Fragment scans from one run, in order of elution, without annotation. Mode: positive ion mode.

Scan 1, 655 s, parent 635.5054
90.9802 68
101.0770 74
119.0864 45
158.9668 564
161.1347 63
200.9463 57
226.9535 999
239.1259 183
253.2770 56
258.1178 45
281.2579 72
283.2662 124
306.2753 65
321.2940 47
323.2072 68
340.3634 57
362.9303 498
364.9227 57
364.9764 68
430.2846 57
430.9211 352
431.9050 77
434.4536 59
498.8986 111
499.9514 50
566.9019 59
592.9697 57
599.9320 54
632.1694 47
632.4185 74
632.5781 135
633.4249 126
633.4703 110
633.5133 81
633.6082 128
635.5057 539

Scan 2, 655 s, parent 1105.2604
158.9642 319
191.9768 75
203.9693 75
226.9524 602
294.8896 81
333.0874 75
358.2298 75
362.9217 214
365.1261 93
365.2116 84
430.9182 130
477.0135 78
498.8940 84
518.0237 81
528.2648 78
546.8604 75
562.5526 81
566.8941 96
630.9589 87
633.6260 107
702.8672 96
765.8950 81
1035.3651 78
1076.7531 246
1076.8615 93
1077.2565 316
1077.7535 78
1081.7394 130
1082.2369 75
1082.7489 191
1096.3937 90
1099.3439 75
1101.8032 107
1102.2777 101
1103.2266 78
1105.2532 999

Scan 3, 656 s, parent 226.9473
90.9773 999
158.9641 275

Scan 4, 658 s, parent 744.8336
226.9534 120
265.9671 68
333.2053 65
335.2142 100
349.1931 61
430.9110 72
718.6189 57
725.4940 970
725.8354 999
726.1667 626
726.5035 235
726.8209 135
729.1661 65
741.4865 73
741.5734 201
741.9016 57
742.5358 84
742.5934 93
742.8391 113
744.8342 815

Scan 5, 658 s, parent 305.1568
80.0505 21
91.0531 25
147.9996 29
170.9705 22
212.2374 32
213.2473 32
231.0028 16
239.0226 17
266.3063 22
289.1804 20
295.0994 20
298.2690 15
303.1259 16
303.1614 25
305.1564 999

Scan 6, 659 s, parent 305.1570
90.9764 30
91.0544 44
137.0471 16
154.9697 11
212.2359 46
218.9300 13
236.9929 27
238.9393 21
277.1599 11
303.1509 38
303.1854 21
305.1571 999

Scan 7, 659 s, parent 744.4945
101.0973 37
117.0899 41
158.9608 51
200.9533 41
226.9528 94
235.0779 34
335.2242 37
540.8859 48
659.5254 34
705.4326 40
725.5034 491
725.7753 54
725.8292 609
726.1655 342
726.5040 162
726.8289 68
729.1656 95
739.5667 37
741.5801 43
742.1458 50
742.5037 112
742.8340 42
744.4977 999

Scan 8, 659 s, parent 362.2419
90.9773 212
158.9644 453
160.9701 38
163.0735 19
189.0526 21
226.9511 443
227.9587 28
362.2422 999

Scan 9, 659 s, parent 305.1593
90.9773 34
91.0567 49
113.0590 19
133.0898 25
145.0918 16
194.0971 22
208.0236 19
212.2381 49
216.9223 14
262.8366 14
303.1210 14
303.1770 53
305.1586 999

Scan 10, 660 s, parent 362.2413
90.9770 148
144.0450 8
158.9635 152
226.9217 10
226.9520 194
243.1010 11
294.9793 8
346.3842 8
360.2375 8
362.2411 999

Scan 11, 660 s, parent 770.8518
158.9628 327
226.9513 999
294.9321 81
362.9284 237
430.9116 236
498.8974 216
566.8838 160
634.8697 108
725.5043 154
725.8301 124
726.1647 113
726.8324 55
744.1564 63
744.5020 114
744.8349 172
745.1723 169
767.5259 77
767.7690 44
768.6582 43
769.1827 78

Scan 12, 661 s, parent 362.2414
90.9763 236
158.9649 233
178.8167 14
226.9523 289
360.3607 27
362.2418 999

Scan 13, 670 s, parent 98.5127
77.9961 110
82.9959 43
86.0053 65
87.0045 999
88.0043 123
90.0110 62
90.9468 157
96.0106 824
97.0100 236

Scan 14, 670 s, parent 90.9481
77.9990 76
81.0141 108
83.0087 66
87.0034 999
87.1068 82
88.0034 509
88.0280 102
88.1090 135
89.0038 210
90.9486 220

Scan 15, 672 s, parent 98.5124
78.0006 162
86.0071 129
86.1045 53
87.0047 999
88.0051 49
89.9614 67
90.9487 62
91.9544 43
96.0093 640
97.0094 120

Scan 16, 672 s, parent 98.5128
87.0045 999
89.9630 48
90.9464 86
96.0088 692
97.0114 193

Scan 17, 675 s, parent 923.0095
185.9516 43
229.9208 75
233.0822 32
238.9546 58
245.9314 81
247.9364 50
248.9181 52
250.9198 32
254.9700 40
259.9343 36
299.9279 47
319.9171 36
321.9314 158
329.9763 32
337.1040 38
341.9409 59
342.9180 36
370.9795 67
431.9456 50
449.9695 37
451.9569 56
453.9370 82
470.2340 34
523.9443 47
543.9586 67
565.9651 193
566.9690 45
657.9749 91
675.9890 81
677.9772 492
789.9912 527
791.0012 48
804.0261 38
811.5484 36
854.4882 45
923.0146 999

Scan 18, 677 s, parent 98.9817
86.9726 32
87.0056 642
88.0031 55
90.9456 65
96.0089 589
97.0097 109
98.9846 999

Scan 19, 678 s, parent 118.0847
76.9346 130
96.0166 45
98.9763 44
105.0298 42
112.9542 44
113.9641 99
118.0863 999

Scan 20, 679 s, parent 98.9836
75.9421 41
80.9752 50
87.0048 999
90.9482 154
96.0091 767
96.0934 45
98.9844 731

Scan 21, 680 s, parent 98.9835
78.0017 119
87.0046 699
88.0073 106
90.0002 56
90.9499 56
96.0099 861
97.0133 67
98.9843 999

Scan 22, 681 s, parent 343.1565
105.0341 358
135.1240 52
136.9319 89
145.0575 62
163.0003 45
163.0747 999
164.0808 144
217.0807 45
226.8612 44
246.8614 52
272.8548 45
277.7904 47
300.7930 50
301.8843 92
318.8534 44

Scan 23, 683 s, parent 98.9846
87.0048 713
89.0007 53
90.9495 96
96.0093 444
96.1152 53
97.0102 92
98.9853 999

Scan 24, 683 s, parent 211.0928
105.0358 424
113.9611 85
130.0857 104
133.0849 63
149.0602 999
150.0714 79
170.9157 111
181.0353 89
183.9179 73
184.9378 57
186.9335 66
186.9621 76
186.9929 57
187.9292 92
187.9491 104
188.9226 149
193.1177 66
193.9303 51
202.9943 92
204.9724 202

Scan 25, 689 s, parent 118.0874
94.9441 134
96.9937 55
104.9408 55
112.9568 79
118.0862 999

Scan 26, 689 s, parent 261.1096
105.0367 89
114.0650 51
126.9745 51
214.9402 76
215.9386 64
221.0099 92
226.1556 60
237.9748 60
238.9274 159
261.1133 999

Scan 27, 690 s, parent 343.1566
95.0519 44
98.9860 42
105.0345 294
106.0356 63
109.1093 63
117.9979 53
149.0579 64
150.9832 46
156.9731 52
162.1396 63
163.0750 999
164.0795 155
199.0708 59
271.2111 64
280.8723 57
294.8484 42
299.3500 40
331.3444 42
336.8470 48
341.2666 46

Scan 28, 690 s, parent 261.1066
138.9664 76
143.1086 53
152.9216 46
162.0157 64
163.0007 60
167.1476 44
184.9324 53
203.0270 46
214.9854 48
232.9831 41
234.9061 87
237.0587 48
238.9305 137
242.0273 53
245.8898 53
259.1147 64
261.1083 999

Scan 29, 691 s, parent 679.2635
105.0351 61
149.0643 50
318.8425 72
337.1033 191
338.1128 125
339.1183 108
352.9615 61
365.1333 999
366.1322 64
367.1446 128
383.7112 75
385.7198 58
398.7592 61
420.7874 53
455.6670 111
479.9964 61
528.6079 72
528.7209 75
552.6932 55
569.7557 72
571.3427 50
585.7547 58
594.6688 55
594.7499 44
596.3147 92
638.6923 50

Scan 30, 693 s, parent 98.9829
78.0002 69
87.0049 528
88.0237 65
90.9502 46
96.0090 429
97.0285 58
98.9843 999

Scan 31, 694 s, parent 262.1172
105.0346 492
136.9321 761
149.9903 444
169.0864 349
188.9271 507
218.9551 381
237.9099 365
240.9295 317
262.1137 999

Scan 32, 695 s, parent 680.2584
105.0343 47
131.0522 89
184.0928 53
304.7988 72
335.9124 55
337.1064 516
338.1053 219
358.8212 67
364.8526 83
365.0641 83
365.1345 999
366.1444 314
463.7406 75
472.1465 69
556.9116 53
624.7625 89
625.7190 80
633.6356 61
633.6976 55
639.2411 50
656.5539 55

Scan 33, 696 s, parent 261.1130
105.0432 945
132.9529 999
160.9603 594
198.9565 513
202.9126 837
230.0019 621
236.9049 621
242.9906 648
248.9812 513
252.8875 486
259.1071 648

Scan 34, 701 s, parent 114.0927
80.9924 80
90.0024 59
90.9473 999
100.0069 46
100.9434 149
101.9441 46
108.9584 260
114.0916 115

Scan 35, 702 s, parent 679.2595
212.9862 85
261.1111 53
282.9541 58
337.0721 65
337.1077 349
338.1099 73
340.1153 45
365.0678 56
365.1358 999
366.1370 311
367.1456 42
377.7582 45
460.1079 51
474.1544 53
479.9947 45
483.2383 49
487.7153 40
541.6659 58
550.7289 51
613.5594 51
625.1379 67
636.7214 56
648.5958 67

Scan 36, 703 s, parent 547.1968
105.0295 83
111.9711 74
117.9656 71
172.8715 100
172.9965 68
232.0985 77
233.0833 125
247.9418 57
278.7931 46
337.1038 999
338.1075 213
339.1026 63
345.0152 57
345.1989 46
347.7405 68
348.9758 63
371.8606 60
401.9168 125
413.0027 74
424.9799 51
429.7538 83
454.7259 46
463.0349 48
485.4369 83
500.8055 57
502.9246 48
506.7780 54
506.9540 51
517.4072 54
526.9887 242
527.4774 65
538.5720 57
542.7337 60

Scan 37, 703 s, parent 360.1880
105.0322 117
163.0495 90
163.0758 999
164.0767 115
172.9857 43
232.8373 41
262.8878 53

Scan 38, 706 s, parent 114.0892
90.9487 999
91.9494 56
100.9451 53
106.9478 62
108.9567 303
114.0900 93

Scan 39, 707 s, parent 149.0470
77.0366 104
79.0542 60
80.9911 77
95.0424 94
105.0331 999
120.0922 90
121.0259 67
131.9740 100
135.1046 150
140.9488 77

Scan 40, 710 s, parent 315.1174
105.0332 123
149.0601 999
150.0614 116

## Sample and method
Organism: Homo sapiens
Instrument: maXis
Preparation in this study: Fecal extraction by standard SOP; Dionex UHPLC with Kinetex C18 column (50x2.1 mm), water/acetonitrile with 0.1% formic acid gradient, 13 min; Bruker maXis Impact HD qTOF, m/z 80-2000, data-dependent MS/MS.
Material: feces
Dataset: Danone fermentation study
Accession: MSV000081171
